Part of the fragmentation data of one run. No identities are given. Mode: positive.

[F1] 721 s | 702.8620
(135.003,7.0) (158.963,19.0) (176.062,4.3) (176.971,4.5) (203.068,5.0) (226.950,100.0) (231.059,6.4) (308.203,5.0) (362.924,12.2) (377.226,4.5) (410.271,4.5) (439.261,4.5) (446.279,4.7) (660.323,4.3)

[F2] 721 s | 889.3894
(89.069,7.1) (90.981,9.5) (158.963,51.9) (203.160,6.9) (218.058,7.6) (226.951,100.0) (228.124,7.6) (229.140,8.4) (231.082,7.1) (270.978,9.4) (313.139,6.5) (362.921,6.9) (363.935,6.4) (685.439,21.8)

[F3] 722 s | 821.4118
(159.050,4.5) (177.112,5.6) (186.124,4.2) (199.088,5.3) (212.099,4.6) (226.948,16.0) (270.973,5.8) (355.038,4.2) (437.180,6.1) (685.433,100.0) (686.444,37.1) (687.369,5.4) (687.433,10.1) (703.465,4.4)

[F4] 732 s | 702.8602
(89.070,6.4) (131.008,4.9) (135.008,10.2) (158.967,21.3) (161.027,5.6) (189.009,5.0) (205.047,7.7) (226.792,5.2) (226.949,100.0) (229.064,5.4) (293.058,5.3) (362.919,8.7) (405.192,5.0) (414.161,5.2)

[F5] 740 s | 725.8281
(175.132,4.6) (186.128,4.2) (215.148,4.2) (233.169,5.8) (267.117,5.7) (307.165,4.1) (341.015,4.5) (383.032,4.4) (383.174,4.3) (453.212,4.5) (563.371,4.3) (685.429,100.0) (686.430,38.3) (687.437,12.4)

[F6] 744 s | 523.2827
(123.049,100.0) (135.006,48.3) (137.060,56.1) (158.975,59.9) (163.072,37.9) (195.101,45.6) (207.100,38.1) (209.078,73.8) (251.121,74.5) (270.312,45.4) (275.127,41.5) (279.119,43.4) (293.135,44.2) (481.277,45.6)

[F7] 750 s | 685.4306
(134.026,3.5) (135.007,6.4) (150.031,3.8) (222.148,3.5) (293.225,5.5) (295.150,5.3) (315.034,3.8) (337.164,3.5) (341.161,5.0) (353.163,3.6) (415.213,3.5) (423.314,3.5) (437.207,3.8) (685.430,100.0)

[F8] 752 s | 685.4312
(111.013,3.5) (147.004,4.9) (153.052,5.2) (158.967,5.2) (179.101,3.6) (191.031,4.5) (195.098,8.8) (210.084,4.5) (231.060,5.4) (251.129,5.1) (253.128,3.9) (299.118,4.2) (435.235,3.9) (685.431,100.0)

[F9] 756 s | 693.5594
(135.001,7.4) (158.963,4.0) (179.060,4.1) (207.091,4.5) (213.113,4.9) (226.954,8.3) (265.175,4.6) (292.932,4.3) (307.151,4.0) (323.149,5.1) (353.262,12.1) (381.196,4.0) (423.224,4.5) (693.557,100.0)

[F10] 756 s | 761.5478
(111.003,8.1) (159.139,8.4) (177.114,9.9) (181.084,8.6) (201.047,7.4) (201.135,7.2) (224.960,7.9) (226.948,25.5) (270.984,11.7) (307.142,8.7) (421.855,7.6) (693.555,100.0) (694.560,34.9) (695.545,9.7)

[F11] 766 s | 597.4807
(133.089,7.1) (176.068,10.4) (179.101,8.4) (189.039,5.6) (189.064,5.7) (195.106,10.9) (240.918,6.1) (273.102,6.1) (281.090,5.7) (323.150,5.8) (331.285,6.6) (345.194,5.9) (395.187,8.3) (597.478,100.0)

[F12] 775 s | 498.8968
(90.978,10.1) (123.041,22.6) (124.048,8.4) (158.964,56.3) (159.975,7.3) (162.041,11.6) (179.114,7.4) (209.077,10.8) (213.095,6.7) (226.950,100.0) (227.959,9.9) (253.137,9.5) (297.139,8.0) (309.118,8.1)

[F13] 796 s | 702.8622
(90.985,3.1) (158.967,19.3) (200.953,3.9) (224.917,1.6) (226.952,100.0) (227.952,6.4) (228.960,3.0) (247.973,1.4) (294.936,5.5) (336.928,4.3) (362.923,16.0) (363.917,1.5) (366.877,1.4) (430.917,7.5)

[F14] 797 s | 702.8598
(158.966,17.1) (159.967,1.3) (226.951,100.0) (227.962,2.4) (228.954,1.7) (294.937,6.0) (312.140,1.1) (327.187,1.0) (339.176,1.1) (362.925,15.8) (363.937,1.1) (430.912,8.2)

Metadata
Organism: Mus musculus
Instrument: maXis 4G
Treatment: glycocholic acid gavage
Time: time point 3
Extract: methanol-water (7:3)
Material: feces
Title: Bile acids gavage experiment
